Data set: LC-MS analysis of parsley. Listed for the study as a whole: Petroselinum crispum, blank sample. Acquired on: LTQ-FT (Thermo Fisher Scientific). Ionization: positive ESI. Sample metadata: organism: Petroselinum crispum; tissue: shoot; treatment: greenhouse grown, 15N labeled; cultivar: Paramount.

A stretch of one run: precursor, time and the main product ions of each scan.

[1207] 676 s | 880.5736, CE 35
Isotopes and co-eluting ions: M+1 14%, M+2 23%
strong (>30%): 796.309 795.663 712.206 628.509 544.375 542.514
medium (5-30%): 834.460 794.192 710.509 709.892 627.774 626.297 460.466
weak (<5%): 292.864

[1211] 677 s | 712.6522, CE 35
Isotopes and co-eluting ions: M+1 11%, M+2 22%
strong (>30%): 628.745 627.761 544.328
medium (5-30%): 666.507 625.896 545.032 542.464 460.472 458.725
weak (<5%): 291.093

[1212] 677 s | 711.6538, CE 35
strong (>30%): 626.775
medium (5-30%): 627.817 542.747
weak (<5%): 543.715

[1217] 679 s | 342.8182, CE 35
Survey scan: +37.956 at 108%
strong (>30%): 324.319 274.858 258.889
medium (5-30%): 290.711 282.057 274.157 273.170 256.944 243.017 206.853

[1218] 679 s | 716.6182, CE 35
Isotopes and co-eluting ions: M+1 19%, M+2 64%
strong (>30%): 670.457 632.656
medium (5-30%): 669.854 651.479 631.959 630.904 548.512
weak (<5%): 698.612 629.812 586.496

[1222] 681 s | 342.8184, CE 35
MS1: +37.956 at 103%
strong (>30%): 324.212 314.379 296.827 258.777
medium (5-30%): 324.977 299.159 296.217 218.889 214.814 174.973

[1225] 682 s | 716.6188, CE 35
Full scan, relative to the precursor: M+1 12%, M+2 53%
strong (>30%): 670.519 632.387
medium (5-30%): 693.490 669.778 548.347
weak (<5%): 633.143 586.157

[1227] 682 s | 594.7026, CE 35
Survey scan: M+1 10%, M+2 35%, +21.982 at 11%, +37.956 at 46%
strong (>30%): 510.662 415.054
medium (5-30%): 577.126 508.722
weak (<5%): 548.995

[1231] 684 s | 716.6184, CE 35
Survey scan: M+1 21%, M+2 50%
strong (>30%): 670.486 632.518
medium (5-30%): 693.383 586.299 548.530
weak (<5%): 674.406 673.729

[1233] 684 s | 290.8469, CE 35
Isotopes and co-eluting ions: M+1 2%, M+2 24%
strong (>30%): 206.825

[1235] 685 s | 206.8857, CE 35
strong (>30%): 163.136 130.147 112.047
medium (5-30%): 188.003

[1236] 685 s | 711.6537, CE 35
strong (>30%): 626.726
medium (5-30%): 627.739 542.705 458.997

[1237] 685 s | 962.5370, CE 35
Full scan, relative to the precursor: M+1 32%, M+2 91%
strong (>30%): 878.021 794.375 710.446 709.799 626.237 542.350
medium (5-30%): 458.864

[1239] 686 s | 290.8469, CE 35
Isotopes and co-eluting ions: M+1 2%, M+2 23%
strong (>30%): 206.806

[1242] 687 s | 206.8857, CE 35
strong (>30%): 122.806

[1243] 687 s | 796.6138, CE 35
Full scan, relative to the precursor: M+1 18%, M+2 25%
strong (>30%): 712.224 628.302 544.525 542.466
medium (5-30%): 626.199 460.899 460.204
weak (<5%): 710.538 290.719

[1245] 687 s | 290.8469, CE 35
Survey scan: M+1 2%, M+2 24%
strong (>30%): 206.747

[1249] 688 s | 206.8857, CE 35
strong (>30%): 122.791

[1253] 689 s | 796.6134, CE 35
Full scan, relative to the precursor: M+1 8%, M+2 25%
strong (>30%): 712.385 628.442 544.474 542.550
medium (5-30%): 711.619 710.166 627.676 626.137 460.560

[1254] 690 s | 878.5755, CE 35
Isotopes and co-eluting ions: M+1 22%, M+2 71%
strong (>30%): 794.287 710.285 626.504 542.460
medium (5-30%): 793.648 709.659 625.753 458.436 290.730

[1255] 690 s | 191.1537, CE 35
strong (>30%): 130.973
medium (5-30%): 84.998 60.913
weak (<5%): 122.855

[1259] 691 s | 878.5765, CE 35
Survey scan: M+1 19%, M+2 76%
strong (>30%): 794.221 710.287 626.276 542.590
medium (5-30%): 793.613 541.942 290.721
weak (<5%): 458.015

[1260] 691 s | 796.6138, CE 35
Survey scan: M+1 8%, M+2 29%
strong (>30%): 712.424 711.756 628.283 544.674 544.058 542.478 460.565
medium (5-30%): 710.376 626.393 458.525
weak (<5%): 751.129 709.690

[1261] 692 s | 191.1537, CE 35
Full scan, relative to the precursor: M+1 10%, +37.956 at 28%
strong (>30%): 130.957
medium (5-30%): 84.963 60.921
weak (<5%): 173.148

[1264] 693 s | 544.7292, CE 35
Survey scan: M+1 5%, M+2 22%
strong (>30%): 460.006
medium (5-30%): 292.890 290.873
weak (<5%): 292.089

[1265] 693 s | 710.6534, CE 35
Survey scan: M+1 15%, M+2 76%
strong (>30%): 542.571
medium (5-30%): 664.458 626.679 626.023 541.405 458.392

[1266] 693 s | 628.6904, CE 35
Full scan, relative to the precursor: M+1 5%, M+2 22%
strong (>30%): 544.592
medium (5-30%): 460.514
weak (<5%): 554.993 508.420 485.112 419.092

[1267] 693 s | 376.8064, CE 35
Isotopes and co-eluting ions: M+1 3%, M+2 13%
strong (>30%): 358.805 292.752 232.990
medium (5-30%): 347.111 316.786 290.868 260.296 249.030 247.115 214.885

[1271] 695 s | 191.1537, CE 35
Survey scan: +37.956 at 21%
strong (>30%): 130.975
medium (5-30%): 173.095 84.949 60.940

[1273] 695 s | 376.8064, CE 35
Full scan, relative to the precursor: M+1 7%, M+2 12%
strong (>30%): 232.878
medium (5-30%): 359.020 346.944 316.032 293.099 261.099 248.867 247.050 214.803 212.912 183.039
weak (<5%): 317.104

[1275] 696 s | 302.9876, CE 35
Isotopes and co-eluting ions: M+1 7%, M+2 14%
strong (>30%): 141.055 122.861
medium (5-30%): 285.209 273.093 257.079 218.969 163.037
weak (<5%): 157.137 105.944

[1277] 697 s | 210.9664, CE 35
strong (>30%): 192.853
weak (<5%): 94.850

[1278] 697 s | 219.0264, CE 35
strong (>30%): 201.009
medium (5-30%): 156.912 131.028
weak (<5%): 85.009

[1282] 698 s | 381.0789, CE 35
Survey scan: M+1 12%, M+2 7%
strong (>30%): 363.003 233.006 211.053 210.033 209.003
medium (5-30%): 296.937 294.886 250.984 248.899 248.118 237.220 224.996 194.935 189.902

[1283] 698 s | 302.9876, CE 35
strong (>30%): 141.006 122.874
medium (5-30%): 285.303 273.018 257.049 243.308 239.067 229.167 227.072 225.006 162.984 144.924 96.881
weak (<5%): 242.147

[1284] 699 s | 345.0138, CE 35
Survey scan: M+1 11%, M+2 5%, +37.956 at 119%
strong (>30%): 327.132 210.976
medium (5-30%): 298.960 284.982 283.099 260.883 183.033
weak (<5%): 308.939 301.146 229.025 201.115

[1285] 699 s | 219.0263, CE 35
strong (>30%): 201.097 156.800 131.073
medium (5-30%): 203.236 190.869 172.930 144.142
weak (<5%): 189.233 183.144 177.086 175.141 155.067 124.893 84.923

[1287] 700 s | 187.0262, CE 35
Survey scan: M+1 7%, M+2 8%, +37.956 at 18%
strong (>30%): 168.954

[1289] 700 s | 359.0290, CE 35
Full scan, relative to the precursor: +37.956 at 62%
strong (>30%): 341.183 340.366
medium (5-30%): 312.301 224.956 210.935
weak (<5%): 299.041 296.208

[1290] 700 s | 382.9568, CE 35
strong (>30%): 248.810 210.863

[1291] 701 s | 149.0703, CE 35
strong (>30%): 130.931

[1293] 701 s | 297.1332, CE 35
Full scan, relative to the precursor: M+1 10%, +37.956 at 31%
strong (>30%): 149.037
medium (5-30%): 279.220
weak (<5%): 261.089 130.884

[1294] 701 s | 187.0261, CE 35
strong (>30%): 168.969

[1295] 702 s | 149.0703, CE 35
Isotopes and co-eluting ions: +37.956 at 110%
strong (>30%): 130.931

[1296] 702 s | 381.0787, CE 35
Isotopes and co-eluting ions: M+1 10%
strong (>30%): 232.950
medium (5-30%): 363.800 363.067 335.215 321.015 292.977 247.213 211.151 208.990 194.991 135.092
weak (<5%): 308.180 247.914 224.920

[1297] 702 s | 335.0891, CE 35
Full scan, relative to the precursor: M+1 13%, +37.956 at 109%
strong (>30%): 317.178
medium (5-30%): 186.960
weak (<5%): 274.815

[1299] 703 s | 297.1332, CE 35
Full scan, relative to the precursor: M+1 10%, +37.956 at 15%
strong (>30%): 148.946
medium (5-30%): 130.975

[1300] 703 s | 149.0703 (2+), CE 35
strong (>30%): 130.955

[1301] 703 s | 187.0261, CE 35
strong (>30%): 168.947

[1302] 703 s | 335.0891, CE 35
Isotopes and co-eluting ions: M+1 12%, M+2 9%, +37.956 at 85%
strong (>30%): 317.220
medium (5-30%): 187.002

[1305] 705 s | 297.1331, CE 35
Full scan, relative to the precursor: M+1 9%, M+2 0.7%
strong (>30%): 148.952
medium (5-30%): 130.981

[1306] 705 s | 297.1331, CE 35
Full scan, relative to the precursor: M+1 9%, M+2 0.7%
strong (>30%): 150.065 148.972
medium (5-30%): 131.845

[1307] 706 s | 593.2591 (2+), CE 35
strong (>30%): 444.976
medium (5-30%): 574.962 520.479 469.102 309.501 299.240 250.958 248.902 225.375 184.723

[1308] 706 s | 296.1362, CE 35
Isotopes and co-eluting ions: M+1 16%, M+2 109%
strong (>30%): 216.348 213.258 150.815 113.046

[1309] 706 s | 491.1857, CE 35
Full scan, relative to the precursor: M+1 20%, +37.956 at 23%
strong (>30%): 473.106 325.155 315.382 296.837 296.218 254.874 148.894
medium (5-30%): 393.088 384.717 343.015 223.230 197.050 184.896

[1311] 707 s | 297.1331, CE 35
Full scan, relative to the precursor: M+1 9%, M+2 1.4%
strong (>30%): 150.009 148.943
medium (5-30%): 280.307
weak (<5%): 281.923 263.125 262.207 135.034 132.070

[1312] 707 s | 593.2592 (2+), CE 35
strong (>30%): 444.968 339.005 251.068
medium (5-30%): 565.503 460.989 409.219 407.159 323.192 317.145

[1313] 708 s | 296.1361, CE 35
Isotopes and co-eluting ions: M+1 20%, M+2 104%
strong (>30%): 278.052 251.962 236.014 205.085 148.155 105.127 92.949
medium (5-30%): 148.907

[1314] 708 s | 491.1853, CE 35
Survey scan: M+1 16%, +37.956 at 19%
strong (>30%): 472.466 389.450 357.220 341.170

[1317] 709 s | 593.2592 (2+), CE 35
strong (>30%): 575.422 495.345 444.962 443.989 407.048 387.245
medium (5-30%): 399.012 251.227

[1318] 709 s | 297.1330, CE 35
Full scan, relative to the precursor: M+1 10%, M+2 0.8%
strong (>30%): 150.020 149.018
medium (5-30%): 279.943 132.010 106.086
weak (<5%): 281.714 256.013 130.848

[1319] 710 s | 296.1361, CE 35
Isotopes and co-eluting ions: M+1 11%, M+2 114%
strong (>30%): 278.251 269.206 236.031 224.022 135.062
medium (5-30%): 232.959 189.169

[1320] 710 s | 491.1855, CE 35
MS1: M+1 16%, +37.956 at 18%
strong (>30%): 340.273 313.207 282.236 223.029 149.195
medium (5-30%): 429.340 357.032

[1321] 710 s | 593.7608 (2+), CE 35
strong (>30%): 505.439 316.773 315.175 309.432 300.036 255.128
medium (5-30%): 503.573 502.515 474.236 459.417 370.993 312.723 290.666 251.004

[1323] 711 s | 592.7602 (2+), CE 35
strong (>30%): 574.372 502.405 462.472 443.972 426.078 414.782 310.682 309.362 255.142 225.017
medium (5-30%): 533.211 461.354 442.221 342.662

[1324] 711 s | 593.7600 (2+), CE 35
strong (>30%): 574.939 535.780 502.976 459.397
medium (5-30%): 520.513 458.130 446.919 413.182 312.915 311.142 197.104

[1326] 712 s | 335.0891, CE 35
strong (>30%): 317.047
medium (5-30%): 187.101

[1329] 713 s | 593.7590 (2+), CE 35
strong (>30%): 575.110 503.304 437.519 370.908
medium (5-30%): 523.777 445.269 418.772 398.985 369.130 297.295 255.179 227.331

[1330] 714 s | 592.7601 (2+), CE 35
strong (>30%): 575.091 354.223 332.674 316.939 310.335 297.033 256.308 251.068
medium (5-30%): 533.074 444.364 413.142 395.851 368.317

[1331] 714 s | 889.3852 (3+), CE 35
strong (>30%): 674.868

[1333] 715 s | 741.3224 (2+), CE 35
strong (>30%): 592.989 398.801 223.051
medium (5-30%): 680.718 536.631 378.883 359.375

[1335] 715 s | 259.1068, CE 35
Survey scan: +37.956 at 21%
strong (>30%): 104.971

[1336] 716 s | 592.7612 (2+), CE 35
strong (>30%): 574.089 460.269 459.401 444.818 317.097 316.076
medium (5-30%): 503.053 494.049 396.687 384.601 341.198 322.963 311.432 281.435

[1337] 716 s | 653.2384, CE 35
strong (>30%): 518.890 504.944 310.797 213.003
medium (5-30%): 635.958 608.861 533.017 503.048 413.176 343.100 330.263 324.812 299.347 297.222

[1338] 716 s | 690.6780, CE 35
strong (>30%): 542.265 297.111
medium (5-30%): 630.331 610.406 593.186 391.127 275.007

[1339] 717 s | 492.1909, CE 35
strong (>30%): 402.341 150.107 149.016 148.025
medium (5-30%): 475.288 419.423 387.237 357.993 344.055 297.366 279.228 242.232

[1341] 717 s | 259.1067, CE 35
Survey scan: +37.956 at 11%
strong (>30%): 104.959

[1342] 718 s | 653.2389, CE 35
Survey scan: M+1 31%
strong (>30%): 554.795 533.101 505.177 486.745 342.718 325.237 310.944
medium (5-30%): 580.822 560.995 515.098 504.549 491.312 415.028 288.325

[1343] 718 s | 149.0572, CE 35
strong (>30%): 130.942
weak (<5%): 103.017

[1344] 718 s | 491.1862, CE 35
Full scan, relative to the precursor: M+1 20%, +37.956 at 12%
strong (>30%): 475.393 312.963 149.114
medium (5-30%): 433.532 421.388 401.927 372.099 338.816 296.851 149.957 147.965
weak (<5%): 331.319 295.882

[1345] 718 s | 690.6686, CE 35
strong (>30%): 592.174 548.496 543.124 542.274 541.515 350.978 347.732 331.010 320.716 296.189 291.125
medium (5-30%): 630.502 544.897 297.264

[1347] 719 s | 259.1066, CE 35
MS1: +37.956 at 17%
strong (>30%): 104.946

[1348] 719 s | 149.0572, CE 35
strong (>30%): 130.925
medium (5-30%): 102.986

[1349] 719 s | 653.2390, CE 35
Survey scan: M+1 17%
strong (>30%): 324.900
medium (5-30%): 635.095 505.048 504.205 486.820 473.055 393.288 343.071 313.034 310.847 306.119 288.949
weak (<5%): 398.247 212.846

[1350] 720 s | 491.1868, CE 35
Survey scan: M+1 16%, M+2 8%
strong (>30%): 148.926
medium (5-30%): 475.210
weak (<5%): 345.169 183.004

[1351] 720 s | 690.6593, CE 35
strong (>30%): 673.001 643.975 630.437 592.176 543.319 514.839 511.433 508.475 496.308 433.187 381.230
medium (5-30%): 560.667 542.517 541.197

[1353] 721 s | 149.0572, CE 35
strong (>30%): 130.937
medium (5-30%): 102.909

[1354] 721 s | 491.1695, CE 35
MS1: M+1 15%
strong (>30%): 149.072

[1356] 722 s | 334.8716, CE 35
strong (>30%): 317.015
medium (5-30%): 261.081
weak (<5%): 299.047 290.750 289.224

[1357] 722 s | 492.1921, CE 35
strong (>30%): 149.035 148.083
medium (5-30%): 474.106 417.273 313.054 150.050
weak (<5%): 297.333 246.187 197.145

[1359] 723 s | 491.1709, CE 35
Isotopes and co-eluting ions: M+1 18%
strong (>30%): 148.987
weak (<5%): 419.038
